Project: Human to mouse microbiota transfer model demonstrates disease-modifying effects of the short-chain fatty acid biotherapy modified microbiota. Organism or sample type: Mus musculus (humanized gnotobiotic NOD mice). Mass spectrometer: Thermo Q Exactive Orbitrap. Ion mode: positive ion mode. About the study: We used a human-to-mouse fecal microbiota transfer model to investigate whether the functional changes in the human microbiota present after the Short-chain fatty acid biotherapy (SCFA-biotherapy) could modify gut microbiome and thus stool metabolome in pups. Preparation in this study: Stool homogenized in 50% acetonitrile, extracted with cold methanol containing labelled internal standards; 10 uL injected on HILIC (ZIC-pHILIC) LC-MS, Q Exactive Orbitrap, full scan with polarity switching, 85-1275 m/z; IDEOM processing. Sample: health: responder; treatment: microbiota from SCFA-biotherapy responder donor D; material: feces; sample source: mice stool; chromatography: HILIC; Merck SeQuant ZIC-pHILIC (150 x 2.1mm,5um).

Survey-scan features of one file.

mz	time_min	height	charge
279.027	17.33	1.5e6	-
359.168	17.36	2.2e6	-
146.154	17.38	2.7e6	1
846.309	17.38	2.3e6	1
726.267	17.38	1.5e6	-
978.352	17.39	1.5e6	-
176.103	17.39	1.3e6	-
228.051	17.41	1.1e6	-
472.768	17.44	1.1e6	-
422.171	17.46	4.1e6	-
400.208	17.46	3.1e6	1
347.123	17.46	1.7e6	1
330.094	17.47	3.2e6	-
357.166	17.49	4.7e6	1
160.076	17.49	2.0e6	-
386.194	17.49	1.3e6	1
200.056	17.49	1.3e6	-
463.204	17.50	1.3e6	-
383.124	17.52	2.3e6	-
178.108	17.52	1.6e6	-
198.113	17.52	1.1e6	-
1008.363	17.53	1.8e6	1
277.176	17.55	1.9e6	-
160.097	17.56	3.3e6	-
299.172	17.56	2.5e6	-
346.177	17.58	1.8e6	-
405.174	17.58	1.0e6	-
660.246	17.60	2.8e6	2
349.136	17.60	2.8e6	-
404.215	17.60	2.3e6	1
291.155	17.61	3.5e6	-
390.200	17.61	1.5e6	1
181.134	17.63	1.4e6	-
277.104	17.63	1.0e6	-
177.103	17.64	1.2e6	-
741.272	17.67	4.0e6	2
267.157	17.67	1.9e6	-
322.180	17.67	1.5e6	-
335.157	17.67	1.5e6	-
243.075	17.69	1.8e6	-
227.101	17.69	1.6e6	-
235.129	17.70	1.2e6	-
742.275	17.73	1.3e6	2
807.293	17.73	1.3e6	-
359.168	17.77	3.2e6	1
675.251	17.77	3.0e6	2
822.299	17.80	1.8e6	-
138.103	17.81	3.5e6	-
260.054	17.83	3.6e6	-
391.183	17.83	1.7e6	1
228.614	17.83	1.6e6	-
807.794	17.83	1.2e6	-
243.027	17.83	1.1e6	-
456.221	17.86	4.3e6	1
307.162	17.88	2.9e6	1
756.277	17.89	3.0e6	2
248.077	17.89	1.8e6	-
416.202	17.91	1.7e6	1
295.202	17.91	1.6e6	-
822.801	17.91	1.4e6	2
233.125	17.91	1.0e6	-
237.160	17.94	2.0e6	-
264.630	17.97	1.4e6	-
249.145	17.97	1.4e6	-
290.146	17.98	2.1e6	-
263.161	18.00	5.0e6	1
351.177	18.00	2.8e6	-
148.143	18.05	4.0e6	-
264.072	18.05	1.7e6	-
148.159	18.05	1.2e6	-
116.107	18.05	1.2e6	-
254.150	18.06	3.1e6	-
325.179	18.06	1.5e6	-
348.192	18.08	2.4e6	1
147.113	18.08	2.1e6	-
376.184	18.08	1.1e6	-
148.146	18.11	4.2e6	-
324.679	18.14	3.2e6	-
148.124	18.16	4.4e6	-
224.113	18.16	3.5e6	-
150.138	18.16	2.0e6	-
220.155	18.17	3.1e6	1
149.131	18.17	2.8e6	-
307.177	18.17	2.3e6	1
200.129	18.17	1.3e6	-
310.076	18.17	1.2e6	-
148.117	18.19	3.7e6	-
116.082	18.19	3.3e6	-
481.215	18.19	2.7e6	-
148.110	18.19	2.5e6	-
214.091	18.19	2.0e6	-
148.181	18.19	1.4e6	-
144.983	18.19	1.2e6	-
164.092	18.22	1.5e6	-
164.067	18.22	1.2e6	-
104.071	18.22	1.1e6	-
290.172	18.24	1.9e6	-
148.112	18.25	2.5e6	-
148.157	18.25	1.6e6	-
310.213	18.25	1.2e6	-
